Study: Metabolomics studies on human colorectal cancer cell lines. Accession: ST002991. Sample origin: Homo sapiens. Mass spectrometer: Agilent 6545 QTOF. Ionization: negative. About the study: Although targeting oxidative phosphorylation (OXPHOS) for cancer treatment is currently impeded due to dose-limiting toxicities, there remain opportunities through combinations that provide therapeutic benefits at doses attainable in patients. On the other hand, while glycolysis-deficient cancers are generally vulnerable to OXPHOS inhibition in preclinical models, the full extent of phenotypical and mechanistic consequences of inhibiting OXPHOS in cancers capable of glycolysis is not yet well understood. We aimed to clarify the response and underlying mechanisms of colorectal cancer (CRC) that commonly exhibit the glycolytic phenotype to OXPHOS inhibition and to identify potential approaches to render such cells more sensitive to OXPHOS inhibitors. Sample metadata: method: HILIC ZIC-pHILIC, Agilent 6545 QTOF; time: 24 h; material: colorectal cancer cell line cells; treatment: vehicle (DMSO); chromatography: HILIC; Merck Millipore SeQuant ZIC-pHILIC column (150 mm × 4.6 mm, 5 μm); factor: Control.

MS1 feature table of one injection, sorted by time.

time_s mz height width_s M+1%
1207 138.956 4.5e3 116 -
1207 281.003 2.7e3 41 -
1208 342.846 2.9e3 5 -
1209 220.887 1.1e4 116 -
1209 398.792 3.9e3 105 -
1210 342.825 5.4e3 54 -
1210 222.886 2.2e3 38 -
1211 306.099 2.1e3 5 -
1211 258.941 3.5e3 40 -
1212 96.990 4.0e3 9 -
1212 111.001 2.4e3 26 -
1213 464.763 2.8e3 30 -
1213 560.900 4.5e3 35 -
1213 342.847 2.7e3 39 -
1213 260.900 2.2e3 10 -
1215 352.097 2.6e3 9 -
1215 442.016 2.1e3 20 -
1216 257.925 2.1e3 9 -
1217 174.972 2.5e3 13 -
1217 480.763 2.3e3 26 -
1219 220.905 5.4e3 118 -
1220 480.737 4.1e3 82 -
1223 120.053 4.1e3 5 -
1225 276.873 3.7e3 34 -
1225 336.817 3.3e3 61 -
1225 72.981 3.9e3 81 -
1226 414.766 4.8e3 80 -
1226 394.998 2.3e3 39 -
1227 294.825 2.4e3 13 -
1228 173.007 2.7e3 4 -
1228 496.740 2.4e3 6 -
1228 231.004 2.3e3 33 -
1228 414.789 3.1e3 53 -
1232 458.755 2.3e3 65 -
1232 222.886 2.2e3 75 -
1233 236.908 2.2e3 7 -
1234 154.915 9.1e3 70 -
1234 138.942 7.7e3 148 -
1234 276.853 7.1e3 101 -
1234 72.970 6.9e3 71 -
1234 358.821 4.1e3 85 -
1234 292.847 3.5e3 43 -
1235 496.711 4.7e3 61 -
1235 238.878 2.2e3 51 -
1235 480.762 2.2e3 13 -
1236 302.928 2.4e3 20 -
1236 474.729 2.1e3 64 -
1237 278.852 2.4e3 91 -
1237 376.770 2.3e3 62 -
1238 374.796 2.9e3 31 -
1238 85.041 5.4e3 20 -
1239 236.879 7.3e3 50 -
1239 120.053 4.6e3 20 -
1239 360.797 2.7e3 85 -
1240 174.957 2.8e3 11 -
1240 352.098 2.3e3 7 -
1240 173.008 6.6e3 20 -
1240 294.981 2.1e3 7 -
1241 116.973 7.3e3 87 -
1241 374.773 5.8e3 57 -
1241 173.026 3.0e3 13 -
1242 78.978 2.5e3 26 -
1242 496.738 2.1e3 16 -
1242 129.019 9.4e3 22 -
1242 292.827 6.2e3 69 -
1242 129.034 4.8e3 21 -
1242 560.900 3.1e3 10 -
1243 111.021 7.4e3 21 -
1244 580.694 2.1e3 30 -
1244 85.030 1.0e4 22 -
1244 174.959 2.3e3 5 -
1245 512.684 2.2e3 51 -
1246 192.023 6.0e3 22 -
1246 118.958 2.3e3 36 -
1246 430.739 2.8e3 53 -
1247 238.859 3.8e3 62 -
1248 87.009 5.5e3 21 -
1248 87.021 3.1e3 18 -
1248 231.005 2.4e3 32 -
1248 498.708 2.1e3 73 -
1248 162.948 3.0e3 60 -
1248 294.825 2.6e3 35 -
1248 193.024 2.3e3 22 -
1249 96.961 7.6e3 24 -
1250 374.796 2.8e3 21 -
1251 417.095 2.5e3 22 -
1253 281.003 2.5e3 21 -
1254 174.958 2.7e3 8 -
1255 134.916 2.3e3 24 -
1255 255.235 2.1e3 11 -
1255 156.913 2.1e3 50 -
1257 435.084 2.3e3 76 -
1257 358.799 7.6e3 87 -
1261 180.989 2.4e3 155 -
1262 163.988 2.1e3 30 -
1264 236.878 6.3e3 22 -
1264 1047.906 3.4e3 197 -
1267 292.847 3.1e3 30 -
1267 78.978 2.4e3 11 -
1267 603.987 2.2e3 24 -
